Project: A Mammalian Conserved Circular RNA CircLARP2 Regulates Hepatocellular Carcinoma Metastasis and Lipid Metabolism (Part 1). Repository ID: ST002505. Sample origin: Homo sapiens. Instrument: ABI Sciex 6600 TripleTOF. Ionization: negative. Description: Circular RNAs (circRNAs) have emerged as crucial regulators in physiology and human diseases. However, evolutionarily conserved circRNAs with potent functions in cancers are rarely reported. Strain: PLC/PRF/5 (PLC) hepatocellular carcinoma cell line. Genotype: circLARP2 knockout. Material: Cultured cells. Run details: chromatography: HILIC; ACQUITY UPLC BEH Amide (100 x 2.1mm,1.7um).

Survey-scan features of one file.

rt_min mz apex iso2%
8.07 241.053 1.7e3 -
8.07 483.116 1.3e3 -
8.07 305.015 1.3e3 -
8.08 349.054 4.5e3 -
8.08 388.064 4.1e3 -
8.08 254.914 4.0e3 -
8.08 576.029 3.1e3 -
8.08 572.151 2.9e3 -
8.08 330.056 2.8e3 -
8.08 497.096 2.3e3 -
8.08 314.905 2.3e3 -
8.08 540.050 2.3e3 -
8.08 389.046 2.2e3 -
8.08 381.982 2.0e3 -
8.08 196.895 1.6e3 -
8.08 316.872 1.3e3 -
8.09 329.024 9.1e3 -
8.09 334.877 8.4e3 -
8.09 578.018 3.8e3 -
8.09 582.121 3.2e3 -
8.09 211.001 3.1e3 -
8.09 78.718 2.4e3 -
8.09 336.883 2.1e3 -
8.09 409.099 1.7e3 -
8.09 265.146 1.4e3 -
8.09 248.970 1.4e3 -
8.09 563.035 1.1e3 -
8.10 158.926 6.8e3 -
8.10 334.882 5.8e3 -
8.10 238.892 5.8e3 -
8.10 292.922 3.6e3 -
8.10 595.019 3.5e3 -
8.10 136.964 3.5e3 -
8.10 198.917 2.8e3 -
8.10 398.888 1.1e3 -
8.11 442.019 5.3e3 -
8.11 885.117 3.9e3 -
8.11 422.088 2.5e3 -
8.11 406.002 2.1e3 -
8.11 524.914 1.5e3 -
8.11 664.126 1.5e3 -
8.11 296.869 1.1e3 -
8.12 533.026 2.7e3 -
8.12 482.261 1.2e3 -
8.14 376.099 8.3e3 -
8.14 296.983 8.1e3 -
8.14 442.014 5.7e3 -
8.14 404.130 3.6e3 -
8.14 416.972 3.3e3 -
8.14 216.927 3.1e3 -
8.14 540.059 3.0e3 -
8.14 229.014 2.7e3 -
8.14 154.064 2.4e3 -
8.14 80.963 2.3e3 -
8.14 481.445 2.3e3 -
8.14 535.031 1.5e3 -
8.14 79.958 1.4e3 -
8.14 275.014 1.1e3 -
8.14 341.002 1.1e3 -
8.14 297.983 1.1e3 -
8.14 324.031 1.1e3 -
8.15 300.050 7.2e3 -
8.15 158.924 4.7e3 -
8.15 362.083 2.7e3 -
8.15 515.164 2.5e3 -
8.15 173.103 2.1e3 -
8.15 247.040 1.8e3 -
8.15 308.975 1.8e3 -
8.15 1130.467 1.7e3 -
8.15 567.055 1.7e3 -
8.15 918.334 1.6e3 -
8.15 217.005 1.6e3 -
8.15 610.109 1.4e3 -
8.15 688.020 1.3e3 -
8.15 320.060 1.2e3 -
8.15 433.121 1.1e3 -
8.15 604.063 1.1e3 -
8.15 523.049 1.1e3 -
8.16 620.022 7.4e3 -
8.16 424.073 3.8e3 -
8.16 131.083 1.9e3 -
8.16 407.095 1.8e3 -
8.16 295.988 1.6e3 -
8.16 643.117 1.4e3 -
8.16 664.115 1.3e3 -
8.16 500.087 1.1e3 -
8.17 686.043 8.9e3 -
8.17 608.080 4.5e3 -
8.17 497.101 4.3e3 20
8.17 424.079 3.1e3 -
8.17 593.128 1.5e3 -
8.17 619.132 1.3e3 -
8.17 358.056 1.3e3 -
8.17 380.012 1.0e3 -
8.18 305.066 5.7e3 -
8.18 966.270 5.7e3 -
8.18 346.055 5.0e3 -
8.18 378.010 3.5e3 -
8.18 479.147 3.0e3 -
8.18 633.123 1.6e3 -
